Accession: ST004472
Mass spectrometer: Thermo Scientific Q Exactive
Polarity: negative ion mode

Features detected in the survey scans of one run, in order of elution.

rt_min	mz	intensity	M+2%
4.28	256.020	1.7e5	-
4.28	181.017	1.5e5	-
4.28	94.925	1.4e5	-
4.28	119.947	1.4e5	-
4.28	299.259	1.4e5	-
4.28	349.086	1.2e5	-
4.28	330.919	1.2e5	-
4.28	99.009	1.1e5	-
4.28	137.986	9.0e4	-
4.28	145.053	8.9e4	-
4.28	196.025	7.7e4	-
4.28	312.908	7.5e4	-
4.28	160.043	7.5e4	-
4.28	381.192	7.1e4	-
4.28	168.030	7.0e4	-
4.28	155.108	6.9e4	-
4.28	122.976	6.9e4	-
4.28	208.044	6.8e4	-
4.28	96.970	6.7e4	-
4.28	158.028	6.4e4	-
4.28	152.046	6.2e4	-
4.28	253.144	6.1e4	-
4.28	113.024	6.0e4	-
4.28	241.181	5.9e4	-
4.28	84.009	5.8e4	-
4.28	331.093	5.7e4	-
4.28	215.082	5.6e4	-
4.28	123.045	5.5e4	-
4.28	211.134	5.5e4	-
4.28	97.965	5.4e4	-
4.28	156.018	5.2e4	-
4.28	276.978	5.0e4	-
4.28	120.057	4.3e4	-
4.28	180.030	4.2e4	-
4.28	173.004	4.2e4	-
4.28	295.228	4.0e4	-
4.28	163.113	3.8e4	-
4.28	227.041	3.7e4	-
4.31	146.025	4.2e5	-
4.31	128.072	3.6e5	-
4.31	183.041	3.5e5	-
4.31	313.094	3.3e5	-
4.31	255.171	2.4e5	-
4.31	271.228	2.2e5	-
4.31	233.003	1.7e5	-
4.31	185.118	1.2e5	-
4.31	199.134	1.2e5	-
4.31	189.067	1.1e5	-
4.31	141.092	1.1e5	-
4.31	213.149	1.0e5	-
4.31	167.035	1.0e5	-
4.31	81.046	9.1e4	-
4.31	203.046	8.8e4	-
4.31	176.035	8.8e4	-
4.31	187.107	8.2e4	-
4.31	330.110	7.8e4	-
4.31	201.113	7.6e4	-
4.31	163.015	7.2e4	-
4.31	311.223	7.2e4	-
4.31	127.076	6.9e4	-
4.31	112.040	6.4e4	-
4.31	187.097	6.0e4	-
4.31	200.119	6.0e4	-
4.31	225.007	6.0e4	-
4.31	185.082	5.6e4	-
4.31	178.051	5.5e4	-
4.31	178.014	5.4e4	-
4.31	192.030	5.4e4	-
4.31	88.004	5.4e4	-
4.31	139.015	5.3e4	-
4.31	167.046	4.2e4	-
4.31	250.048	4.2e4	-
4.31	117.046	4.1e4	-
4.31	175.051	4.1e4	-
4.31	240.028	3.9e4	-
4.33	267.090	3.9e5	-
4.33	279.098	3.7e5	-
4.33	156.030	3.4e5	-
4.33	154.051	3.1e5	-
4.33	85.029	3.1e5	-
4.33	184.061	2.7e5	-
4.33	140.035	2.6e5	-
4.33	170.046	2.3e5	-
4.33	98.025	2.2e5	-
4.33	255.052	2.1e5	-
4.33	214.072	1.9e5	-
4.33	150.056	1.6e5	-
4.33	124.040	1.6e5	-
4.33	196.061	1.4e5	-
4.33	161.035	1.4e5	-
4.33	215.015	1.4e5	-
4.33	157.998	8.7e4	-
4.33	185.035	8.1e4	-
4.33	122.025	7.9e4	-
4.33	94.030	7.6e4	-
4.33	217.012	5.8e4	-
4.33	125.035	5.7e4	-
4.33	99.045	4.8e4	-
4.33	126.019	4.6e4	-
4.33	114.020	4.3e4	-
4.33	113.036	4.1e4	-
4.33	134.025	3.7e4	-
4.35	183.066	2.3e5	-
4.35	165.078	1.9e5	-
4.35	263.115	1.1e5	-
4.35	137.083	7.3e4	-
4.35	261.034	6.5e4	-
4.35	188.905	4.3e4	-
4.35	231.041	4.0e4	-
4.38	116.934	2.3e5	-
4.38	95.010	7.7e4	-
4.38	146.908	5.7e4	-
4.38	297.134	3.8e4	-
4.40	336.898	1.1e5	-
4.40	194.906	8.8e4	-
4.40	333.109	4.2e4	-
4.45	868.606	5.3e4	-
4.45	194.940	4.6e4	-
4.48	173.957	6.3e4	-
4.48	232.925	4.7e4	-
4.48	870.586	4.6e4	-
4.50	158.126	5.9e4	-
4.50	840.575	4.4e4	-
4.50	842.554	4.3e4	-
4.53	168.057	7.7e4	-
4.53	251.097	6.3e4	-
4.53	174.955	4.3e4	-
4.55	187.051	2.2e5	-
4.55	198.954	1.2e5	-
4.55	276.932	1.0e5	-
4.55	295.087	7.0e4	-
4.55	222.991	5.8e4	-
4.55	232.979	5.0e4	-
4.58	181.062	3.8e5	-
4.58	258.921	1.4e5	-
4.58	96.009	8.1e4	-
4.58	116.072	7.9e4	-
4.58	263.052	6.0e4	-
4.58	200.056	4.5e4	-
4.60	95.980	3.2e5	-
4.60	96.977	2.1e5	-
4.60	120.016	1.1e5	-
4.60	100.985	5.3e4	-
4.60	130.931	5.0e4	-
4.60	137.027	4.2e4	-
4.60	77.969	3.8e4	-
4.63	154.947	3.1e5	-
4.63	99.006	1.3e5	-
4.63	78.986	9.5e4	-
4.63	96.985	5.2e4	-
4.63	136.991	4.8e4	-
4.63	103.040	4.6e4	-
4.65	166.984	9.6e4	-
4.65	95.010	9.6e4	-
4.65	300.968	7.4e4	-
4.65	146.082	5.1e4	-
4.65	156.005	4.8e4	-
4.70	94.951	9.3e4	-
4.72	196.994	2.1e5	-
4.72	158.126	5.9e4	-
4.75	235.953	3.3e5	-
4.75	219.175	2.2e5	-
4.75	156.001	8.5e4	-
4.75	278.000	6.7e4	-
4.77	217.081	6.3e4	-
4.77	156.991	4.0e4	-
4.80	212.068	6.3e4	-
4.80	156.998	6.1e4	-
4.80	135.031	5.4e4	-
4.80	221.031	4.1e4	-
4.80	313.931	3.8e4	-
4.82	173.091	5.7e4	-
4.87	124.051	1.8e5	-
4.87	236.953	4.1e4	-
4.92	159.009	5.9e4	-
4.95	158.126	5.2e4	-
4.99	158.124	6.7e4	-
5.02	176.983	5.3e4	-
5.02	115.004	4.0e4	-
5.04	109.041	2.6e5	-
5.04	209.045	2.1e5	-
5.04	205.062	1.4e5	-
5.07	94.951	8.1e4	-
5.07	157.998	6.9e4	-
5.07	158.126	6.0e4	-
5.07	149.044	5.5e4	-
5.07	193.072	5.4e4	-
5.07	168.066	4.1e4	-
5.09	95.010	7.4e4	-
5.09	157.024	7.3e4	-
5.09	134.973	5.6e4	-
5.09	119.035	3.7e4	-
5.12	155.027	2.2e5	-
5.12	136.040	1.4e5	-
5.12	105.038	1.2e5	-
5.12	221.104	1.2e5	-
5.12	147.032	5.2e4	-
5.12	207.089	4.2e4	-
5.14	247.120	1.0e5	-
5.14	100.040	5.2e4	-
5.19	146.966	2.1e5	-
5.19	147.066	9.6e4	-
5.19	157.087	7.7e4	-
5.19	74.962	4.7e4	-
5.22	86.025	2.5e5	-
5.22	119.947	1.6e5	-
5.22	346.091	6.1e4	-
5.22	121.944	5.3e4	-
5.22	398.120	5.1e4	-
5.24	210.932	2.1e5	-
5.24	286.912	4.4e4	-
5.27	110.025	8.6e4	-
5.27	206.082	7.3e4	-
5.27	209.934	5.9e4	-
5.29	250.982	1.4e5	-
5.29	312.908	1.2e5	36
5.29	305.114	8.5e4	-
5.29	327.077	7.1e4	-
5.29	71.013	6.4e4	-
5.29	252.979	6.1e4	-
5.29	105.989	4.7e4	-
5.29	242.176	3.9e4	-
5.32	335.125	3.2e5	-
5.32	223.029	1.5e5	-
5.32	169.833	5.8e4	-
5.34	158.126	6.0e4	-
5.36	371.101	2.3e5	27
5.36	184.061	1.2e5	-
5.39	329.153	2.7e5	31
5.39	225.026	1.3e5	-
5.39	167.837	8.3e4	-
5.39	80.965	6.2e4	-
5.39	190.037	6.2e4	-
5.39	234.048	5.8e4	-
5.39	224.165	3.7e4	-
5.41	128.999	2.8e5	-
5.41	136.892	1.4e5	-
5.41	278.975	8.3e4	-
5.41	337.071	6.0e4	-
5.41	207.047	5.9e4	-
5.41	275.981	5.1e4	-
5.41	137.987	4.9e4	-
5.41	210.034	4.3e4	-
5.41	227.023	4.2e4	-
5.44	171.056	2.8e5	-
5.44	276.978	2.0e5	-
5.44	130.996	1.9e5	-
5.44	166.051	6.5e4	-
5.44	135.895	5.6e4	-
5.44	150.886	4.4e4	-
5.44	266.078	4.3e4	-
5.44	212.031	4.2e4	-
5.44	240.055	3.7e4	-
5.46	173.004	2.6e5	-
5.46	96.970	2.6e5	-
5.46	98.967	1.1e5	-
5.46	283.084	7.1e4	-
5.46	152.884	4.6e4	-
5.49	330.919	3.3e5	38
5.49	144.035	1.7e5	-
5.49	146.032	1.1e5	-
5.49	329.923	7.5e4	-
5.49	97.965	6.2e4	-
5.49	111.020	5.4e4	-
5.49	160.030	3.8e4	-
5.51	174.964	4.5e4	-
5.59	203.034	9.7e4	-
5.62	118.001	1.1e5	-
5.64	116.004	1.8e5	-
5.64	200.931	3.8e4	-
5.72	169.007	8.1e4	-
5.74	171.004	8.1e4	-
5.74	172.048	6.9e4	-
5.74	157.998	4.4e4	-
5.79	257.068	1.5e5	-
5.82	170.051	1.0e5	-
5.87	226.004	5.7e4	-
5.92	224.007	1.2e5	-
5.92	106.041	7.4e4	-
5.94	250.042	3.7e4	-
5.99	222.010	9.0e4	-
5.99	252.039	4.3e4	-
6.04	235.120	3.7e4	-
6.09	301.107	1.2e5	35
6.09	333.109	7.5e4	-
6.12	225.051	5.7e4	-
6.19	278.054	5.9e4	-
6.19	236.033	5.4e4	-
6.26	335.125	1.7e5	-
6.26	371.102	1.1e5	-
6.36	70.965	4.4e4	-
6.58	168.135	2.0e5	-
6.58	136.863	4.2e4	-
6.60	309.171	4.8e4	-
6.60	120.045	4.6e4	-
6.63	223.054	6.4e4	-
6.65	167.998	2.0e5	-
6.65	170.071	1.2e5	-
6.65	149.998	6.6e4	-
6.65	203.951	4.3e4	-
6.65	70.927	3.9e4	-
6.67	149.997	6.8e4	-
6.67	349.996	4.4e4	-
6.67	345.126	3.9e4	-
6.67	222.080	3.7e4	-
6.70	203.042	1.3e5	-
6.72	236.105	2.3e5	-
6.72	108.045	2.0e5	-
6.72	221.155	1.5e5	-
6.72	219.141	9.8e4	-
6.72	218.935	8.7e4	-
6.72	169.064	7.1e4	-
6.72	220.147	5.8e4	-
6.72	136.863	5.6e4	-
6.72	242.078	4.7e4	-
6.72	765.337	4.1e4	-
6.72	205.039	4.1e4	-
6.75	328.169	7.7e4	-
6.75	204.136	4.7e4	-
6.75	89.035	4.2e4	-
6.77	227.087	1.3e5	-
6.77	150.114	6.8e4	-
6.77	360.120	6.7e4	-
6.77	173.072	5.8e4	-
6.79	89.043	1.5e5	-
6.79	167.054	1.3e5	-
6.79	183.041	5.3e4	-
6.79	657.999	4.6e4	-
6.79	463.655	4.3e4	-
6.79	325.008	4.2e4	-
6.79	567.997	4.0e4	-
6.79	332.153	4.0e4	-
6.82	121.033	2.1e5	-
6.82	167.997	2.0e5	-
6.82	121.053	7.5e4	-
6.82	117.038	6.6e4	-
6.82	136.040	6.0e4	-
6.86	182.057	9.2e4	-
6.86	287.612	7.4e4	-
6.86	158.127	4.2e4	-
6.86	94.030	4.2e4	-
6.86	153.059	4.2e4	-
6.86	348.998	3.7e4	-
6.89	168.135	2.1e5	-
6.89	151.062	7.2e4	-
6.89	213.017	4.5e4	-
6.89	147.012	4.3e4	-
6.91	228.026	3.8e4	-
6.94	74.024	2.7e5	-
6.94	211.036	1.1e5	-
6.94	135.048	6.2e4	-
6.96	288.620	7.5e4	-
6.98	926.342	3.9e4	-
7.01	219.140	1.1e5	-
7.01	323.011	1.1e5	-
7.01	189.036	7.2e4	-
7.01	375.114	5.7e4	-
7.01	223.038	5.2e4	-
7.01	217.031	4.5e4	-
7.03	173.004	2.2e5	-
7.03	213.052	1.2e5	-
7.03	242.042	3.7e4	-
7.05	220.031	3.2e5	-
7.05	187.039	2.1e5	-
7.05	221.041	1.5e5	-
7.05	179.035	1.4e5	-
7.05	165.056	1.0e5	-
7.05	276.057	5.3e4	-
7.05	107.050	4.8e4	-
7.05	349.996	3.9e4	-
7.05	639.667	3.7e4	-
7.08	218.933	1.3e5	-
7.08	309.088	4.4e4	-
7.08	943.345	3.7e4	-
7.08	350.995	3.7e4	-
7.10	296.617	2.3e5	-
7.10	295.609	1.7e5	-
7.10	135.020	1.3e5	-
7.10	91.030	1.1e5	-
7.13	391.071	1.0e5	-
7.13	220.929	4.0e4	-
7.13	179.094	4.0e4	-
7.13	163.015	3.8e4	-
7.15	149.024	2.1e5	-
7.15	241.030	1.1e5	-
7.15	327.182	1.0e5	-
7.15	167.035	7.4e4	-
7.15	243.046	6.7e4	-
7.15	164.035	4.6e4	-
7.15	393.067	4.1e4	-
7.17	206.082	3.9e5	-
7.17	514.284	3.8e5	-
7.17	165.078	3.8e5	-
7.17	127.897	2.9e5	-
7.17	172.088	1.5e5	-
7.17	137.083	1.1e5	-
7.17	254.052	1.1e5	-
7.17	216.078	1.0e5	-
7.17	197.072	9.0e4	-
7.17	311.104	8.3e4	-
